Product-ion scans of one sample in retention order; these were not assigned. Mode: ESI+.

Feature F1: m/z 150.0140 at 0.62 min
70.9419:198 72.9344:239 77.0127:158 77.0392:355 80.0469:154 86.0137:144 94.0405:219 94.0616:394 103.0946:672 105.0229:192 105.0422:423 108.0588:125 110.0384:298 110.0632:276 111.9685:403 123.0650:999 133.0363:144 133.0900:170 136.0662:326 137.0619:231 150.0139:163

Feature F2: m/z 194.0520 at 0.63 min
72.9376:817 87.0142:142 93.9600:181 94.9659:177 108.9778:502 113.9638:999 114.9481:172 132.9638:197 135.0466:294 137.0633:384 146.9690:202 150.9759:118 151.0045:595 154.0819:123 154.9849:231 155.0311:256 156.9703:157 163.0383:507 164.0401:118 166.0812:438 179.0443:118 183.0673:118

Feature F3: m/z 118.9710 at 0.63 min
60.9910:310 93.0717:504 102.0027:358 102.0125:999

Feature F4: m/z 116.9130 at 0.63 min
51.5938:375 55.0955:670 60.9886:999 63.3178:376 69.5761:470 73.5064:635 73.9009:400 73.9601:870 82.2998:552 84.1399:376 97.4606:458 103.6144:740

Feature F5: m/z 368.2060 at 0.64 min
164.8694:264 193.0066:143 206.0181:345 217.8602:314 221.9652:215 226.0681:148 256.8474:135 258.9013:147 262.8717:193 266.9922:143 267.0098:142 276.0542:161 303.1894:193 305.0954:135 313.1426:161 319.1299:148 327.0739:999 328.0836:184 328.2395:296 335.9745:359 336.9090:157 340.2444:667

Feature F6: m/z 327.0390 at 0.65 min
172.8527:152 172.8629:157 181.0016:187 187.0031:169 195.9281:144 199.8759:169 202.8710:189 202.8833:233 203.9783:248 215.1847:148 216.0297:176 246.8562:313 246.8662:999 251.0364:142 255.0091:198 256.8955:158 263.9687:180 271.1423:291 280.9833:148 291.3095:162 310.9296:180 311.1786:158

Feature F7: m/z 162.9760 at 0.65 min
78.9978:575 83.9329:303 93.0156:757 100.0286:313 103.0020:382 107.0511:313 119.0368:209 121.0020:242 124.0382:234 124.0490:238 125.9537:282 130.0077:999 131.0138:903 132.0391:342 133.0266:299 134.0617:252 135.0444:341 136.0394:303 137.0596:565 144.0270:545 144.0490:353 149.0676:303

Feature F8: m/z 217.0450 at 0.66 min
116.9750:193 124.8938:157 129.0116:114 133.9296:386 133.9998:134 134.9547:138 135.9298:231 137.9766:103 148.9385:475 154.9466:434 155.0007:282 170.0773:107 173.0076:162 173.0532:114 178.9541:260 179.9507:268 182.9349:354 183.0624:127 184.9535:999 185.0367:220 201.0307:466 202.0586:176

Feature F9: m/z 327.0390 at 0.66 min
98.9824:316 172.8600:257 186.8979:377 187.1021:163 195.9314:179 200.8790:218 202.8733:532 215.0251:458 219.1155:179 221.8805:182 233.0410:237 238.8816:299 240.8768:224 241.1115:369 245.8586:218 246.8622:999 247.8924:187 251.0423:202 252.0024:253 254.9294:159 280.9830:194 312.1739:237

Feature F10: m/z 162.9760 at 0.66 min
83.9308:309 88.9796:378 90.9969:335 93.0106:921 98.9440:302 100.9319:302 102.9915:553 103.0065:443 106.0353:853 107.0847:432 111.0239:475 120.9720:356 124.9581:713 130.0111:999 133.0260:787 134.0653:474 135.0432:343 137.0988:292 144.0271:260 144.0377:280 144.0472:713 145.0556:790

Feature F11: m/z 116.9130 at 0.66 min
90.0375:999 102.0139:538

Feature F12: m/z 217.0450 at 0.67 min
78.9982:170 133.9280:303 134.9552:245 140.9534:116 141.0118:109 141.8989:211 143.0320:108 154.9453:140 168.9461:221 173.1267:119 174.0904:208 175.0514:129 178.0070:116 178.9563:175 181.9774:193 181.9921:128 184.9541:999 186.9699:150 201.0240:138 201.0329:369 201.0462:243 202.9519:160

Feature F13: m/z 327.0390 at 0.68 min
98.9839:517 99.9616:272 153.0659:204 164.0677:130 182.9131:186 201.8769:155 202.8692:432 215.0296:352 216.9744:234 233.0354:284 244.8665:293 246.8495:235 246.8663:999 251.0433:149 252.0110:124 254.9515:500 263.0863:145 286.8246:163 287.1555:287 292.9202:299 308.1687:231 309.1369:157

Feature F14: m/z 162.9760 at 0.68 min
77.0407:174 77.8817:216 78.9991:630 81.9490:120 86.0203:198 93.0146:300 93.9656:126 102.9960:999 115.0484:102 117.0436:162 118.9903:114 120.9054:330 122.9655:186 123.0033:228 124.0496:216 124.9567:138 130.0055:462 133.0315:582 135.0465:144 135.0761:118 144.0226:515 144.0468:154

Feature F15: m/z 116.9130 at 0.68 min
78.9998:493 102.0092:906 102.0170:999

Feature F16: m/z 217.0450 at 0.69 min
113.0139:185 113.0245:237 117.0685:205 130.9914:181 131.0294:131 134.9640:133 136.9861:279 138.9671:174 141.0110:310 142.9036:237 148.0204:215 149.0430:138 149.0574:391 154.9454:999 175.1504:221 176.9116:163 178.0150:347 183.0335:158 184.9534:253 199.1089:289 201.0393:463 202.9687:195

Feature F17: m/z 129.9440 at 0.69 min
77.0403:203 86.0195:999 93.0117:464 95.0639:449 116.0275:725

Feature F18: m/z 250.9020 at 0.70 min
51.0131:258 77.0451:114 88.9864:118 105.0714:109 116.9692:249 149.9166:149 160.9706:299 167.1069:136 172.8735:166 178.9731:153 188.9422:140 189.9098:170 192.9679:446 194.9005:162 201.0337:175 201.1124:310 204.0704:140 204.9469:999 205.0093:122 206.0770:131 233.9875:111 234.0129:118

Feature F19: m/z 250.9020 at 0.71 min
79.9091:333 116.9669:227 134.9653:185 139.9675:296 149.9110:191 160.9604:478 160.9811:220 162.9893:546 170.9778:407 176.9840:166 178.9711:166 185.0080:338 193.0028:213 193.9139:250 204.9496:999 211.0509:208 211.9888:159 212.9789:291 213.0126:176 213.1440:194 235.0188:240 236.0037:176

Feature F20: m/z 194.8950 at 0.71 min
66.9840:92 72.9025:79 78.9624:58 106.9935:303 108.9809:135 116.9763:999 126.9839:63 149.1567:53 151.0006:156 153.0818:123 153.9169:68 154.9853:53 155.9837:65 157.9957:137 158.0055:353 163.0306:89 171.0274:187

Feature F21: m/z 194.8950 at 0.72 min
72.9827:126 78.9976:120 106.9937:470 107.0548:162 107.0863:55 110.9891:51 113.9626:308 116.9775:999 124.9734:96 127.9935:66 132.9646:111 138.0765:49 144.9971:38 154.0866:40 154.9833:123 154.9942:154 158.0046:302 176.9580:78 177.0128:42 177.0897:67 179.0331:44 180.0185:49

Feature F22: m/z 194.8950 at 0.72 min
72.9861:148 80.9462:143 88.9836:81 94.9715:97 97.0154:107 106.9927:428 107.0517:88 107.1150:77 108.9787:153 110.9959:88 111.9520:128 111.9742:81 113.0169:75 116.9770:999 146.9914:77 151.0019:67 153.0168:70 153.9126:88 154.9837:196 157.0073:102 158.0023:774 163.0206:93

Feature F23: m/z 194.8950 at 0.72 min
72.9861:140 78.9635:78 78.9927:57 82.9358:83 106.9836:84 106.9926:392 110.9933:57 111.9366:65 113.9606:64 114.9512:54 114.9983:57 116.9762:999 121.0664:92 124.9684:81 126.9879:372 141.9609:105 145.0821:143 154.9863:189 155.0299:291 157.0070:180 158.0033:902 179.9848:65

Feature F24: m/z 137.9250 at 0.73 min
55.9370:40 93.0158:43 96.9626:999 98.9597:85 98.9673:49 100.9593:49 110.0738:52 114.9715:123 115.0362:204 121.0098:63 121.0321:321 122.0182:144 128.9624:45

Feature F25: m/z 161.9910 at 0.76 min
81.9330:469 92.1041:728 93.0144:679 102.9060:401 102.9967:582 105.0730:383 116.0502:594 116.1237:517 130.0034:587 130.0135:717 144.0285:999 144.0453:965 145.1042:469 149.0729:498

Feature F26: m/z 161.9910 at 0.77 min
59.0107:455 74.9978:203 78.9977:435 88.9851:221 91.0531:180 93.0181:254 94.9494:147 95.0103:187 107.0518:281 119.0812:140 122.9724:114 123.0486:120 124.0464:119 130.0089:635 132.0464:154 133.0274:408 134.0558:132 134.0672:129 135.0509:374 144.0264:999 144.0439:886 149.1133:254

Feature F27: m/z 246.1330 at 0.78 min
63.0302:258 74.9931:436 91.1073:405 102.0918:487 105.0747:405 106.0648:405 114.9373:300 129.1450:352 144.9166:263 146.1015:644 161.8088:300 171.1975:284 173.0374:925 186.9178:378 186.9553:294 188.9058:999 206.9202:871 236.9708:552

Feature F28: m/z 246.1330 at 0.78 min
101.9370:187 102.0932:236 106.0697:221 128.0894:172 136.0645:531 145.0983:294 146.0974:999 182.9998:166 186.9043:153 188.9051:795 189.1121:181 203.9787:132 206.9198:255 208.0076:247 208.9735:187 209.0202:379 210.0817:187 219.1144:290 219.1286:480 220.0836:140 221.1435:145 227.0368:140

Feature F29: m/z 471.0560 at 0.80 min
204.0226:446 205.0268:76 222.0339:413 223.0351:54 224.0141:764 225.0181:81 246.0339:207 248.0107:97 264.0428:165 266.0236:328 267.0263:56 347.0600:452 348.0642:79 349.0376:93 365.0685:359 366.0746:83 367.0349:91 367.0560:105 391.0465:230 409.0602:999 410.0646:215 427.0719:58

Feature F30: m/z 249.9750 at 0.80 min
98.0680:126 109.0520:131 123.0303:144 163.9765:226 164.0333:96 164.9851:141 174.0875:275 178.1035:195 181.0219:93 181.0391:101 190.0069:246 192.0852:278 202.9701:109 208.0161:218 208.9262:102 212.9736:177 219.1211:678 222.0361:150 231.1246:110 232.0165:425 233.9969:999 235.0230:128

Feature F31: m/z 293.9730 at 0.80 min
136.0574:178 162.0590:52 188.0297:294 188.9168:72 190.0008:95 190.0098:73 192.0234:88 208.0193:78 212.9518:58 224.0132:136 226.8724:80 232.0169:448 233.9977:999 234.9989:129 236.0096:57 248.0157:244 250.0260:167 250.0432:70 251.9801:71 252.0083:985 253.0148:74 278.0238:328

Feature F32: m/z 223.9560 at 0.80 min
93.0729:497 97.0511:375 97.9697:999 124.9528:199 135.9833:254 140.9498:266 141.9638:261 142.9094:818 144.0432:248 156.9185:212 159.9460:242 164.0271:290 166.9606:230 182.0220:224 182.9945:248 184.0183:551 184.0283:268 184.9922:279 185.0099:236 207.0156:398 207.0332:195 210.0282:541

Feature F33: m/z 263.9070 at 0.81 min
136.0616:284 152.0259:34 181.0236:64 188.0251:26 188.0350:43 199.0383:50 200.0041:31 204.0238:517 204.0498:28 204.9482:43 205.0242:79 206.0019:387 222.0332:410 222.9930:26 223.0391:26 224.0129:999 225.0152:81 225.0276:45 232.0177:295 248.0049:39 250.0211:98 250.0322:192

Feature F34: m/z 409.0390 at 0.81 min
141.9745:238 160.9131:411 162.0542:330 195.0571:214 224.0159:318 238.9475:289 250.0332:279 276.0529:326 290.0136:439 305.3076:367 327.1810:223 327.2055:623 345.2233:514 350.0753:266 353.2299:222 356.4345:230 368.2323:999 390.1357:350 391.0399:499 391.0632:607 393.0648:367 394.0635:254

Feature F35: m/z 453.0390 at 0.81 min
69.0237:162 232.0136:123 233.9913:278 246.0415:100 248.0154:94 250.0279:161 252.0076:999 294.0196:144 347.0593:266 358.9164:132 365.0680:136 367.0525:108 368.0538:132 370.8194:115 384.9556:92 391.0468:184 397.2542:101 409.0396:181 409.0583:661 410.0591:136 427.3139:103 435.0393:101

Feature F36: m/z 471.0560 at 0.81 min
204.0234:542 222.0334:401 224.0134:698 225.0198:55 240.0471:43 246.0330:212 248.0110:92 264.0435:119 266.0235:381 267.0311:35 308.0327:55 347.0594:414 348.0637:71 349.0380:166 365.0687:350 366.0731:84 367.0484:181 383.0873:37 391.0490:121 409.0609:999 410.0640:151 427.0640:57

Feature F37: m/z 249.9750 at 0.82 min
81.0703:69 108.0582:206 136.0648:115 145.0750:78 147.1308:137 149.1009:141 160.9217:117 161.0490:170 164.0313:99 164.0676:77 166.9846:74 189.1600:143 190.0063:676 194.9610:77 204.1203:145 205.0125:129 208.0288:110 211.0437:113 212.9966:97 219.1212:158 232.0186:244 233.9944:999

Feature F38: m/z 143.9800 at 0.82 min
60.9851:262 78.9977:226 86.0179:49 89.0403:184 100.9559:57 102.0141:999 102.9604:21 103.0176:137 103.0562:32 104.0148:60 116.0489:366 117.0570:102 120.0308:41 124.9180:29 124.9299:43 126.0351:32 130.0002:41 130.0111:168 130.0714:32

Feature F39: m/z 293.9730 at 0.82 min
137.0299:55 162.0147:44 188.0278:129 190.0130:123 201.0399:47 214.9674:65 226.0113:47 232.0186:371 233.0212:52 233.9973:868 235.0100:76 236.0080:85 248.0082:141 250.0205:60 250.0331:174 252.0087:999 253.0118:164 254.0120:79 258.0359:218 276.0520:73 278.0245:245 279.9977:212

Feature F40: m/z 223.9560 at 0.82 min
97.9668:849 97.9753:999 98.9567:181 98.9695:148 100.9341:209 114.9978:123 136.0332:226 137.9622:128 141.9567:992 142.9058:137 151.0608:164 160.9158:167 165.9222:142 177.0475:211 183.1294:156 183.9362:226 185.0031:517 206.0605:125 207.0786:195 208.0184:170 209.0102:195 211.1005:120

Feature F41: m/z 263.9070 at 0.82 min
136.0552:58 136.0661:49 162.0585:73 178.0085:44 181.0308:66 190.0381:28 199.0372:25 199.9999:74 200.8768:33 204.0224:615 204.9498:87 205.0286:58 206.0027:560 207.0094:60 222.0338:410 223.0309:56 224.0146:999 225.0163:135 232.0186:283 240.0461:41 250.0295:198 250.1382:46

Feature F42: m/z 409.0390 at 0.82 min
84.9639:359 219.9586:259 227.9339:237 232.9695:228 232.9823:864 235.9643:761 247.9973:276 249.0440:190 250.0271:294 264.9850:226 276.9695:330 298.9673:223 327.2012:509 327.2160:240 345.2229:245 345.9409:165 351.2119:165 368.2429:530 377.0270:209 391.0443:999 392.0579:324 405.9810:256

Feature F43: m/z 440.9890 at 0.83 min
131.1680:243 156.9750:187 162.0565:154 204.0215:304 206.8790:148 221.0710:156 221.9478:387 235.9680:282 236.9795:230 239.9487:161 240.0719:265 277.9735:999 278.9779:274 280.9860:343 287.9586:143 290.0160:174 310.0088:182 351.0037:243 352.9828:465 360.1836:226 376.8749:209 380.9793:387

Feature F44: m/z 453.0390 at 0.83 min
188.0365:89 229.0255:88 232.0186:84 233.9965:225 236.0032:88 250.0342:459 252.0081:614 269.9917:91 294.0151:172 301.1309:78 319.9440:177 336.0858:73 346.1190:88 347.0596:496 365.0720:172 367.0425:92 367.0620:123 389.8997:79 391.0397:140 409.0594:999 411.0552:79 427.0670:202

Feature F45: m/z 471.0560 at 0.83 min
204.0236:428 222.0331:419 223.0330:44 224.0128:578 225.0202:60 246.0348:184 248.0154:88 264.0438:111 266.0238:394 308.0341:68 347.0600:410 348.0655:78 349.0407:93 365.0706:334 366.0673:58 367.0501:162 383.0759:41 391.0475:146 409.0604:999 410.0634:233 411.0555:52 427.0681:57

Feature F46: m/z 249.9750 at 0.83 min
109.0520:77 110.0622:122 125.0167:98 133.0608:189 133.0985:94 148.9060:88 149.9208:79 149.9931:70 159.0112:92 162.0149:85 164.0281:94 170.0013:73 189.9780:96 190.0077:100 190.0318:119 191.0127:94 207.0443:92 211.1877:92 212.9961:134 215.1783:75 232.0208:335 233.9969:999

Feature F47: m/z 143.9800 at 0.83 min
60.9872:356 78.9937:45 86.0149:21 88.9846:75 89.0344:75 89.0406:42 90.0411:173 90.0491:24 91.0536:22 101.9595:41 102.0139:999 103.0158:45 103.9538:47 105.0747:22 105.9496:27 115.0546:40 116.0485:325 120.0255:88 124.9179:21 127.0430:32 129.0469:49 130.0078:227

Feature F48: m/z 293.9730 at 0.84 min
130.9918:33 188.0315:85 190.0067:47 206.0069:44 206.0415:36 208.0228:33 209.1720:34 224.0096:42 232.0184:244 233.9986:999 234.9898:44 235.0040:51 236.0096:42 248.0137:121 250.0299:152 252.0071:730 253.0095:134 254.0097:47 258.0332:165 275.0636:32 278.0200:120 280.0075:35

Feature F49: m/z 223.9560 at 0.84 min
97.9689:999 113.0234:119 124.8965:84 141.9595:569 142.9040:230 142.9123:220 162.0549:153 164.0328:122 165.0099:97 177.0349:140 182.0160:106 183.0235:110 183.0628:117 183.9297:301 184.0168:92 185.0025:156 206.0036:186 206.0587:81 207.0277:116 208.0145:132 208.0339:124 209.0076:124

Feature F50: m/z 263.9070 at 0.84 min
136.0619:31 144.0404:22 152.0248:37 162.0531:70 181.0303:70 190.0312:51 196.0170:33 200.0004:63 204.0240:517 204.9514:27 205.0242:31 206.0032:301 207.0090:42 221.9796:25 222.0342:359 223.0345:47 224.0122:999 225.0143:105 232.0146:126 232.0275:96 240.0462:30 250.0292:150

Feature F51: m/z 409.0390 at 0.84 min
189.9643:189 205.0151:201 222.0314:527 224.0116:380 232.9786:518 235.9665:560 244.0551:158 245.0077:209 246.9923:182 266.0180:491 266.9838:153 276.9636:302 303.9939:176 306.9742:227 319.1500:297 327.2082:669 335.9758:356 347.0613:225 351.2105:535 368.2357:999 391.0500:217 392.0642:158

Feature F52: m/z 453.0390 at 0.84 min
100.9898:120 162.0561:127 232.0151:266 233.9975:170 248.0154:181 250.0284:500 252.0063:836 279.0652:127 294.0115:325 337.9485:130 347.0515:302 347.0685:191 348.0656:450 362.1547:122 367.0522:315 409.0619:999 409.3629:174 410.0637:138 413.2688:647 414.2728:260 427.0673:190 435.9500:185

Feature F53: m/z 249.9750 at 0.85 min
95.0508:176 126.9931:172 131.0006:329 141.9752:403 145.9209:162 160.9904:265 162.0560:542 163.0435:290 165.0024:241 204.1081:280 204.9400:275 208.0222:551 208.8829:270 209.0065:197 211.0585:180 212.9703:177 222.9589:187 229.1197:177 231.0533:211 233.9989:999 234.0164:333 234.0309:163

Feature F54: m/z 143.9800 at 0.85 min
60.9879:230 62.9901:27 78.9972:56 86.0202:20 88.9813:53 89.0406:185 90.0335:29 102.0139:999 102.0928:28 103.0162:77 103.0260:39 104.0172:23 116.0506:276 117.0581:82 119.0860:30 120.0244:89 124.9201:20 130.0118:245 130.0697:24

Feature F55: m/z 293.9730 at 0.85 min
186.9916:38 188.0276:88 190.0096:38 192.0240:53 204.9160:41 207.0055:43 232.0188:254 232.0349:63 233.9960:999 234.1480:39 235.0036:57 248.0140:71 248.1773:33 250.0322:88 252.0067:757 253.0126:63 258.0229:44 258.0372:63 276.0405:114 278.0230:179 280.0086:94 280.1203:31

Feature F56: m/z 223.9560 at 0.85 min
56.9371:105 93.0698:84 97.9699:999 113.9601:107 114.0495:144 124.8955:74 138.0562:67 138.9645:93 141.9582:279 142.9071:245 162.0590:137 163.0519:99 164.0325:143 165.0040:97 168.9470:68 178.0487:280 183.0255:71 183.0570:256 183.9343:157 190.9978:79 207.0336:76 208.0172:90

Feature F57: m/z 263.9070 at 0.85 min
93.0712:51 136.0649:31 147.9079:24 152.0277:62 160.9610:43 162.0545:41 178.1078:32 181.0275:56 190.0353:53 204.0243:924 204.9473:67 205.0248:93 206.0037:370 206.9998:48 222.0352:371 222.9639:44 224.0136:999 225.0091:28 225.0188:66 232.0174:182 250.0110:35 250.0336:59

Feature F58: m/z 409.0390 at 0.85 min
177.0031:182 224.0119:133 233.9617:117 233.9803:162 235.9648:320 247.9919:159 248.9695:117 249.0364:173 250.0344:175 276.9687:169 281.2052:131 305.2075:210 307.9364:124 319.9604:126 326.0638:133 327.2129:776 345.2260:193 353.2318:116 368.2334:999 369.2397:290 391.0474:236 392.0577:185

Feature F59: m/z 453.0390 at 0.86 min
162.0529:240 227.9659:309 232.0222:211 236.9485:206 250.0365:201 252.0104:817 276.9719:406 284.8933:503 294.0186:874 301.9850:200 351.9300:195 353.2443:400 367.0919:703 374.9970:246 379.3009:343 409.0388:394 409.0634:999 410.0696:429 411.8996:223 413.2617:796 415.9644:274 420.9527:194

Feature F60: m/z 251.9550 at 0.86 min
99.0046:111 107.9765:134 155.0145:237 160.9874:106 164.0266:94 168.9427:248 176.9455:134 186.0288:114 186.9579:160 190.0068:194 194.9551:231 199.0353:185 199.9943:277 204.0328:139 204.9515:245 206.0028:251 211.0593:88 212.0942:117 212.9877:780 222.0714:174 233.9664:97 233.9956:999

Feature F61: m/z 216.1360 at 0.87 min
76.0769:187 101.0591:78 102.0176:51 116.1076:999 117.1102:161 128.9966:75 132.9577:46 143.0326:47 149.1368:57 159.9989:47 170.9315:47 171.0222:61 175.0765:44 177.1599:109 178.0509:47 179.0588:47 180.0227:47 183.9358:75 197.0383:72 201.0376:233 201.0589:71 202.0570:89

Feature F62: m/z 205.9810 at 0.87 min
84.9589:119 93.0612:272 102.9808:211 116.9616:146 118.0536:275 125.9611:119 137.0009:160 138.9670:795 144.0529:137 146.0259:163 146.9672:319 156.9717:282 160.9627:218 160.9948:184 163.0040:224 164.0392:105 164.9692:360 164.9930:107 166.9613:184 184.9653:116 187.0071:173 188.0319:999

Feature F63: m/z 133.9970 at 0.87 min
61.0126:188 84.9385:61 92.9688:77 96.9600:999 106.0656:527 108.0488:78 109.0794:92 111.9833:70 116.0511:114 119.0349:116 128.9482:61

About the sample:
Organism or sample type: Lecanicillium psalliotae
Instrument: Xevo TQ MS
Sample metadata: medium: brown rice; strain: H35
Project: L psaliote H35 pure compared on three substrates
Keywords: Hyperparasite fungi
Repository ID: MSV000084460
